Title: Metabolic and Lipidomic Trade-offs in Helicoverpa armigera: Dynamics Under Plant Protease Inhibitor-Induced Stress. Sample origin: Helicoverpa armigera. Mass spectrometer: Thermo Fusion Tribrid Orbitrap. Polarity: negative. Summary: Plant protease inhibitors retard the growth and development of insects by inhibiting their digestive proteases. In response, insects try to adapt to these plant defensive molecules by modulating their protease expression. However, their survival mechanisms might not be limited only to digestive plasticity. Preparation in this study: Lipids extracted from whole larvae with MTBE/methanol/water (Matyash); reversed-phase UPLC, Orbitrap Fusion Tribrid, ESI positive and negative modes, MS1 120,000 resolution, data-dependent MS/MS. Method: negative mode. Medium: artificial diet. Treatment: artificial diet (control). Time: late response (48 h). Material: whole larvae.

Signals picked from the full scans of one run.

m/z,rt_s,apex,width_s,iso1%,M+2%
861.5953,703,4.1e4,11,46,-
827.5924,703,3.3e4,9,-,-
891.5978,703,1.6e4,14,68,-
614.5384,705,8.0e4,13,41,-
689.5631,705,6.7e4,11,58,14
714.5468,705,5.6e4,13,-,-
1159.7231,705,3.1e4,20,71,-
798.5308,705,2.8e4,9,50,-
1008.5413,706,3.4e4,13,56,-
862.5372,706,3.3e4,9,51,-
805.6205,706,3.2e4,25,-,-
846.5482,706,2.6e4,14,56,-
804.5110,706,1.9e4,18,-,-
930.5268,706,1.2e4,9,-,-
201.1446,708,3.0e4,18,12,-
786.6113,708,1.5e4,16,-,-
934.5340,708,9.0e3,11,-,-
805.5360,710,5.0e4,25,32,-
738.5481,710,4.8e4,18,61,-
873.5953,710,1.5e4,18,-,-
804.4990,710,1.4e4,11,-,-
204.3590,710,1.3e4,20,-,-
592.5325,710,1.1e4,14,-,-
701.5616,712,5.5e4,18,46,15
580.5328,712,3.2e4,14,-,-
701.5154,712,1.8e4,25,38,-
768.5201,712,1.7e4,9,-,-
694.5269,712,1.7e4,11,55,-
201.3942,712,1.4e4,18,-,-
953.5852,712,1.4e4,18,56,-
197.4736,712,1.1e4,11,-,-
806.6066,714,7.5e4,11,-,-
713.5627,714,3.8e4,18,46,-
820.6201,714,3.7e4,18,-,-
776.5588,714,3.1e4,23,-,-
824.5473,714,2.3e4,23,57,-
616.5098,714,2.2e4,14,-,-
797.8465,714,2.0e4,13,-,-
811.3999,714,1.9e4,13,41,-
798.6146,714,1.9e4,14,-,-
833.5552,714,1.9e4,14,32,-
598.4985,714,1.5e4,14,-,-
201.1474,714,1.5e4,20,-,-
769.2265,714,1.4e4,5,-,-
782.0545,714,1.4e4,9,-,-
804.6621,714,1.3e4,16,-,-
676.5158,714,1.0e4,9,36,-
798.8325,714,9.8e3,13,-,-
689.5522,714,9.6e3,12,-,-
816.6234,715,1.9e4,21,-,-
804.6493,715,1.5e4,21,-,-
605.5172,715,1.1e4,30,-,-
670.5652,715,1.1e4,29,-,-
439.4168,715,1.1e4,16,-,-
676.5310,715,9.1e3,12,-,-
862.5189,717,8.8e4,30,47,-
804.6237,717,5.3e4,11,-,-
830.5352,717,5.0e4,30,47,30
830.6687,717,2.4e4,25,-,-
770.5340,717,1.9e4,20,56,-
830.5090,717,1.7e4,29,-,-
775.6663,717,1.6e4,14,-,-
200.5989,717,1.2e4,18,-,-
838.5963,717,1.2e4,12,-,-
830.4907,717,1.1e4,27,-,-
207.6484,719,3.9e4,27,-,-
776.6346,719,1.8e4,16,-,-
914.5557,719,1.6e4,36,40,-
207.7745,719,1.2e4,21,-,-
901.5898,721,5.1e4,32,20,-
726.5809,721,4.3e4,16,59,-
830.6551,721,3.6e4,29,47,-
347.1720,721,2.7e4,12,-,-
830.5223,721,2.3e4,23,41,-
207.8979,721,2.0e4,27,-,-
837.7487,721,1.7e4,25,43,-
823.5328,721,1.6e4,27,-,-
207.9010,721,1.2e4,20,-,-
608.4988,721,1.1e4,12,-,-
728.5941,723,3.1e4,14,54,-
830.6817,723,1.6e4,23,-,-
855.5851,723,1.2e4,25,-,-
302.1657,723,1.0e4,11,-,-
561.4901,724,3.7e4,18,38,-
207.6514,724,1.7e4,32,-,-
874.6204,724,1.2e4,12,-,-
803.5194,724,1.1e4,20,-,-
960.5522,724,9.9e3,30,-,-
831.5573,726,5.6e4,25,24,-
607.4964,726,1.3e4,18,-,-
800.6285,728,5.0e4,14,37,-
467.4115,728,4.9e4,14,32,-
924.5973,728,4.4e4,29,-,-
606.5490,728,4.1e4,16,-,-
847.5823,728,3.4e4,30,45,24
582.5473,728,2.4e4,16,55,-
818.6392,728,2.2e4,14,-,-
696.5408,728,2.1e4,16,38,-
718.5424,728,1.7e4,9,57,-
663.5217,728,1.6e4,14,49,-
